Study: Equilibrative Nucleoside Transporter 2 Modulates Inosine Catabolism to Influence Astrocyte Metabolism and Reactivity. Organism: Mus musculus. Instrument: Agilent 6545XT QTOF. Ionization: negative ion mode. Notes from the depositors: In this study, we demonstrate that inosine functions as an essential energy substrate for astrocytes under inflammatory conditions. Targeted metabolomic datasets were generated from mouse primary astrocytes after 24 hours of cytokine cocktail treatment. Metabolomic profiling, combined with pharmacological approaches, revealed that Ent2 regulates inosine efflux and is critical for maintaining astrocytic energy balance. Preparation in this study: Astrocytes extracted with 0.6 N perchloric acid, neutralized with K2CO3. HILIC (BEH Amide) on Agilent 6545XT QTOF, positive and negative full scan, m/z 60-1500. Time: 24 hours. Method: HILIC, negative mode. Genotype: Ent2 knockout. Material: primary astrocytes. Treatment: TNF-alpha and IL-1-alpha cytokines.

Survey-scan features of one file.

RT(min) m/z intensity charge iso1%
0.13 98.9 2.4e4 - -
0.13 100.9 6.6e3 - -
0.13 83.0 1.1e3 - -
0.58 116.9 3.9e2 - -
0.63 69.0 3.9e2 - -
0.65 99.0 4.0e2 - -
0.67 231.0 4.7e2 - -
0.80 695.3 5.1e2 - -
0.81 165.0 1.1e3 - -
0.82 389.3 9.3e3 1 18
0.82 59.0 8.3e3 - -
0.82 222.9 2.9e3 - -
0.82 417.3 2.2e3 - -
0.82 293.2 1.9e3 1 16
0.82 374.2 1.1e3 - -
0.82 434.3 7.8e2 - -
0.82 91.0 6.2e2 - -
0.84 265.1 3.0e3 - -
0.84 473.2 6.5e2 - -
0.86 102.0 5.4e2 - -
0.88 453.9 9.1e2 - -
0.88 570.9 4.1e2 - -
0.89 215.9 6.9e3 - -
0.89 217.9 4.7e3 - -
0.89 198.9 3.3e3 - -
0.89 451.9 2.4e3 - -
0.89 200.9 1.9e3 - -
0.89 449.9 1.7e3 - -
0.89 219.9 6.7e2 - -
0.89 568.9 5.7e2 - -
0.89 1038.8 4.0e2 - -
0.90 283.3 1.3e3 - -
0.91 255.2 4.9e3 - -
0.91 199.2 1.8e3 - -
0.91 320.8 1.3e3 - -
0.91 322.8 1.2e3 - -
0.91 324.8 6.3e2 - -
0.94 338.8 6.6e2 - -
0.97 201.0 7.4e2 - -
0.98 217.0 6.1e2 - -
0.98 173.0 4.7e2 - -
0.98 157.0 3.9e2 - -
1.05 336.8 7.8e2 - -
1.09 102.0 4.9e2 - -
1.13 69.0 1.6e4 - -
1.20 215.9 4.8e3 - -
1.20 451.9 1.0e3 - -
1.20 449.9 7.9e2 - -
1.20 456.8 7.4e2 - -
1.21 217.9 2.9e3 - -
1.21 198.9 2.1e3 - -
1.21 200.9 1.1e3 - -
1.22 220.9 2.3e4 - -
1.22 222.9 1.3e4 - -
1.22 240.9 5.3e2 - -
1.23 85.0 7.0e4 - -
1.23 67.0 1.3e4 - -
1.23 69.0 4.7e3 - -
1.23 236.9 4.0e3 - -
1.23 238.9 2.6e3 - -
1.24 98.9 4.0e6 1 0
1.24 100.9 1.2e6 1 0
1.24 83.0 2.8e5 - -
1.24 224.9 1.7e3 - -
1.25 114.0 6.8e3 - -
1.25 249.0 2.2e3 - -
1.25 113.0 1.3e3 - -
1.25 354.0 5.2e2 - -
1.25 77.0 3.1e3 - -
1.25 95.0 8.3e2 - -
1.25 146.0 5.7e2 - -
1.26 62.0 5.1e3 - -
1.26 255.2 3.5e3 1 19
1.26 59.0 1.3e3 - -
1.26 283.3 1.1e3 - -
1.26 201.0 8.6e2 - -
1.26 227.2 8.0e2 - -
1.27 199.2 6.9e3 - -
1.27 229.0 4.2e3 - -
1.27 344.0 2.5e3 - -
1.28 500.3 2.4e3 - -
1.28 171.1 1.2e3 - -
1.28 77.0 6.2e2 - -
1.29 75.0 1.5e4 - -
1.30 316.9 2.5e3 - -
1.30 318.9 1.8e3 - -
1.41 87.0 7.2e2 - -
1.41 77.0 4.1e2 - -
1.42 171.1 9.4e2 - -
1.45 119.0 8.2e2 - -
1.45 80.9 9.4e2 - -
1.46 229.0 7.9e2 - -
1.47 344.0 7.9e2 - -
1.49 78.9 8.7e2 - -
1.50 124.0 2.6e3 - -
1.50 208.0 4.0e2 - -
1.51 239.0 1.1e4 1 8
1.53 130.0 1.5e3 - -
1.54 80.0 6.1e2 - -
1.65 59.0 9.5e2 - -
1.67 141.0 1.2e3 - -
1.70 134.0 2.9e3 - -
1.78 165.0 4.2e2 - -
1.80 83.1 5.3e2 - -
1.80 121.0 1.1e3 - -
1.80 87.0 6.8e2 - -
1.81 135.0 2.5e3 - -
1.84 77.0 4.7e2 - -
1.85 129.1 1.1e3 - -
1.87 198.0 5.3e3 - -
1.87 92.9 2.4e3 - -
1.87 94.9 1.3e3 - -
1.88 166.0 9.1e2 - -
1.88 146.0 7.6e2 - -
1.88 136.9 5.6e2 - -
1.89 258.9 2.7e3 - -
1.89 200.0 1.6e3 - -
1.89 257.9 6.6e2 - -
1.90 199.0 1.6e3 - -
1.90 97.0 1.5e3 - -
2.06 199.0 9.3e2 - -
2.09 257.9 8.1e2 - -
2.09 99.9 4.7e2 - -
2.09 203.0 4.5e2 - -
2.09 232.9 4.3e2 - -
2.10 83.0 1.7e4 - -
2.10 258.9 3.6e3 1 15
2.10 146.0 1.4e3 - -
2.10 134.9 1.1e3 - -
2.10 98.9 2.7e5 1 0
2.10 85.0 4.9e3 - -
2.10 92.9 2.0e3 - -
2.10 94.9 1.0e3 - -
2.10 67.0 1.0e3 - -
2.14 136.9 4.8e2 - -
2.14 100.0 4.5e2 - -
2.15 267.1 5.3e2 - -
2.15 175.1 4.2e2 - -
2.16 157.0 1.0e3 - -
2.20 164.1 6.4e2 - -
2.23 89.0 1.2e3 - -
2.28 257.9 5.1e2 - -
2.31 355.1 6.8e2 - -
2.34 216.1 1.7e3 - -
2.34 260.1 4.0e3 1 9
2.36 159.1 1.3e3 - -
2.37 218.1 1.7e3 - -
2.40 141.0 6.3e2 - -
2.41 65.0 5.5e2 - -
2.44 130.1 1.7e3 - -
2.44 72.0 8.9e2 - -
2.44 69.0 3.9e2 - -
2.45 72.0 1.0e3 - -
2.46 451.0 4.8e2 - -
2.46 236.0 4.4e2 - -
2.46 153.0 4.2e2 - -
2.47 214.0 5.2e4 1 6
2.47 197.0 1.7e3 - -
2.47 117.0 1.0e3 - -
2.47 134.1 6.4e2 - -
2.47 199.0 5.4e2 - -
2.47 127.0 3.9e2 - -
2.48 140.0 4.2e2 - -
2.51 151.0 2.4e3 - -
2.53 328.0 1.8e3 - -
2.53 219.0 7.9e2 - -
2.53 148.0 5.7e2 - -
2.53 334.1 5.0e2 - -
2.54 212.0 1.0e3 - -
2.56 128.0 1.6e4 1 5
2.56 237.1 2.4e3 - -
2.56 146.0 6.7e2 - -
2.56 84.0 4.7e2 - -
2.57 74.0 4.3e2 - -
2.60 165.0 1.0e3 - -
2.60 173.0 4.3e2 - -
2.63 77.0 2.2e3 - -
2.66 121.0 3.4e3 1 8
2.67 146.0 1.3e3 - -
2.67 187.1 5.7e2 - -
2.68 190.0 6.2e2 - -
2.69 249.0 1.7e3 - -
2.74 77.0 1.3e3 - -
2.75 271.0 2.3e3 - -
2.78 287.0 3.9e2 - -
2.83 249.0 1.8e3 - -
2.85 352.1 2.3e3 - -
2.85 141.0 6.1e2 - -
2.86 85.0 4.6e2 - -
2.87 180.1 4.9e2 - -
2.87 206.0 4.8e2 - -
2.90 173.0 5.1e2 - -
2.94 116.1 7.1e2 - -
2.97 271.0 2.2e3 - -
2.99 237.1 7.3e2 - -
3.03 128.0 5.8e3 1 5
3.04 124.0 8.5e4 1 2
3.04 80.0 3.0e4 - -
3.04 249.0 2.2e3 - -
3.04 82.0 1.3e3 - -
